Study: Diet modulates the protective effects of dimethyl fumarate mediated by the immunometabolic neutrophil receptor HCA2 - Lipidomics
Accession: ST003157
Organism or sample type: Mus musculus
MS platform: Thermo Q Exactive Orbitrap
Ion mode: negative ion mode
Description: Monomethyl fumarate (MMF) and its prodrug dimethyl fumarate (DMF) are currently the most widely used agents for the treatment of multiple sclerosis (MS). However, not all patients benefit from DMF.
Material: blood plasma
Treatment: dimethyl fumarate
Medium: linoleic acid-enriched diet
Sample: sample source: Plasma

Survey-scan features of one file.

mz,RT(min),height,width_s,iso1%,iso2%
659.398,35.73,7.7e4,95,-,-
844.585,35.73,4.7e4,81,49,39
701.481,35.73,4.5e4,48,-,-
707.824,35.73,4.3e4,17,-,-
756.504,35.73,4.2e4,84,-,-
718.481,35.73,4.1e4,44,-,-
380.885,35.73,3.8e4,42,-,-
1071.822,35.75,3.7e4,16,-,-
697.888,35.77,3.4e4,91,-,-
500.785,36.04,8.7e4,95,-,-
674.725,36.04,5.3e4,10,-,-
1149.790,36.17,4.2e4,28,-,-
1258.746,36.19,3.4e4,23,-,-
1272.759,36.37,3.6e4,49,-,-
643.852,36.68,8.4e4,661,-,-
503.882,36.68,4.5e4,15,-,-
792.861,36.71,1.1e6,11,12,5
928.836,36.71,8.4e5,9,17,-
860.848,36.71,7.8e5,10,14,7
996.823,36.71,6.6e5,9,16,-
738.889,36.71,6.3e5,10,14,5
602.915,36.71,5.9e5,889,10,-
1064.811,36.71,5.5e5,9,19,8
806.877,36.71,5.1e5,11,17,-
874.864,36.71,4.5e5,10,12,-
1132.798,36.71,4.4e5,9,18,-
1010.839,36.71,4.0e5,9,17,-
534.927,36.71,4.0e5,889,-,-
1200.785,36.71,3.7e5,9,28,-
1078.826,36.71,3.6e5,9,18,-
942.852,36.71,3.5e5,10,15,-
1146.814,36.71,3.2e5,9,29,-
1268.772,36.71,2.7e5,9,42,16
1282.787,36.71,2.6e5,9,32,-
1214.801,36.71,2.4e5,9,31,-
1003.832,36.71,2.2e5,9,-,-
1071.819,36.71,2.1e5,9,-,-
1139.807,36.71,2.0e5,9,-,-
1173.800,36.71,2.0e5,7,-,-
1350.775,36.71,2.0e5,9,-,-
1336.759,36.71,1.9e5,9,-,-
826.854,36.71,1.9e5,10,-,-
758.867,36.71,1.8e5,9,-,-
1037.824,36.71,1.8e5,9,33,-
1418.763,36.71,1.7e5,9,-,-
935.844,36.71,1.7e5,9,-,-
962.830,36.71,1.7e5,10,-,-
799.869,36.71,1.7e5,11,-,-
1105.813,36.71,1.7e5,9,-,-
352.854,36.71,1.7e5,37,-,-
571.850,36.71,1.6e5,20,-,-
867.856,36.71,1.6e5,9,-,-
1241.786,36.71,1.6e5,10,-,-
969.838,36.71,1.6e5,9,-,-
1404.748,36.71,1.6e5,9,-,-
833.863,36.71,1.6e5,9,-,-
1472.737,36.71,1.5e5,9,-,-
901.850,36.71,1.4e5,9,-,-
1302.767,36.71,1.4e5,7,-,-
1275.779,36.71,1.4e5,7,-,-
1044.835,36.71,1.4e5,9,-,-
557.834,36.71,1.4e5,14,-,-
1098.803,36.71,1.4e5,7,-,-
752.904,36.71,1.3e5,14,-,-
1343.769,36.71,1.3e5,7,-,-
894.842,36.71,1.3e5,9,-,-
1112.821,36.71,1.2e5,7,-,-
1207.793,36.71,1.2e5,7,-,-
1030.817,36.71,1.2e5,9,-,-
1024.858,36.71,1.1e5,9,-,-
1554.733,36.71,1.1e5,14,-,-
888.881,36.71,1.0e5,11,-,-
765.875,36.71,1.0e5,9,-,-
956.870,36.71,1.0e5,11,-,-
1377.756,36.71,1.0e5,9,-,-
976.847,36.71,9.4e4,7,-,-
1234.781,36.71,9.3e4,14,-,-
1486.749,36.71,9.0e4,9,-,-
1180.809,36.71,8.7e4,9,-,-
697.888,36.71,8.7e4,10,-,-
690.880,36.71,8.6e4,9,-,-
434.857,36.71,8.5e4,117,-,-
1072.317,36.71,8.3e4,13,-,-
671.905,36.71,8.0e4,9,35,-
1092.841,36.71,7.9e4,13,-,-
551.785,36.71,7.4e4,13,-,-
929.336,36.71,7.2e4,7,-,-
1445.748,36.71,7.0e4,10,-,-
1174.302,36.71,6.8e4,7,-,-
483.798,36.71,6.8e4,29,-,-
619.772,36.71,6.7e4,11,-,-
861.347,36.71,6.3e4,7,-,-
1452.758,36.71,6.0e4,10,-,-
772.882,36.71,6.0e4,9,-,-
1228.817,36.71,5.9e4,13,-,-
548.942,36.71,5.9e4,49,-,-
1160.828,36.71,5.4e4,10,-,-
606.039,36.71,5.2e4,14,-,-
605.756,36.71,5.0e4,14,-,-
895.341,36.71,4.9e4,11,-,-
840.870,36.71,4.8e4,10,-,-
398.951,36.71,4.2e4,13,-,-
330.963,36.71,3.6e4,13,-,-
452.923,36.77,4.0e5,13,-,-
537.768,36.77,1.0e5,11,-,-
1038.325,36.77,9.3e4,10,-,-
731.881,36.77,9.0e4,10,-,-
1316.782,36.77,8.1e4,9,-,-
1296.804,36.77,6.4e4,9,-,-
902.838,36.77,6.4e4,15,-,-
1085.835,36.77,5.9e4,12,-,-
908.858,36.77,5.3e4,10,-,-
970.827,36.77,4.8e4,14,-,-
668.843,36.77,4.4e4,20,-,-
604.873,36.77,4.2e4,15,-,-
804.817,36.77,4.2e4,13,-,-
1514.730,36.77,4.2e4,10,-,-
497.813,36.77,3.9e4,20,-,-
736.829,36.77,3.8e4,14,-,-
1365.977,36.77,3.8e4,13,-,-
600.855,36.77,3.5e4,21,-,-
539.787,36.77,3.5e4,13,-,-
762.851,36.81,2.4e5,5,-,-
626.876,36.81,2.3e5,5,-,-
830.838,36.81,2.3e5,5,-,-
694.863,36.81,2.3e5,5,-,-
898.826,36.81,1.9e5,5,-,-
558.888,36.81,1.8e5,5,-,-
966.814,36.81,1.2e5,5,-,-
844.854,36.81,1.0e5,5,-,-
560.903,36.81,9.5e4,10,-,-
912.843,36.81,9.2e4,5,-,-
1034.801,36.81,7.7e4,5,-,-
698.874,36.81,7.4e4,15,-,-
766.863,36.81,6.8e4,17,-,-
850.903,36.81,6.0e4,13,-,-
714.928,36.81,5.4e4,11,-,-
628.891,36.81,4.5e4,14,-,-
458.001,36.85,1.4e5,14,-,-
383.982,36.85,1.1e5,14,-,-
532.020,36.85,1.1e5,13,-,-
834.850,36.85,5.7e4,17,-,-
469.782,36.87,6.1e4,18,-,-
955.885,36.87,3.9e4,10,-,-
887.897,36.87,3.6e4,13,-,-
1023.873,36.87,3.6e4,10,-,-
683.935,36.92,3.9e4,17,-,-
751.922,36.92,3.9e4,13,-,-
615.947,36.92,3.4e4,20,-,-
547.959,36.94,4.2e4,25,-,-
650.871,36.94,3.5e4,20,-,-
469.784,37.23,1.2e5,5,-,-
483.800,37.23,1.1e5,5,-,-
352.855,37.23,5.9e4,5,-,-
500.787,37.23,5.2e4,7,-,-
497.815,37.23,4.9e4,5,-,-
366.871,37.23,4.5e4,5,-,-
514.803,37.23,4.5e4,7,-,-
674.729,37.23,4.3e4,7,-,-
498.787,37.23,4.2e4,7,-,-
413.794,37.23,3.7e4,7,-,-
512.803,37.23,3.5e4,7,-,-
465.789,37.23,3.4e4,6,-,-
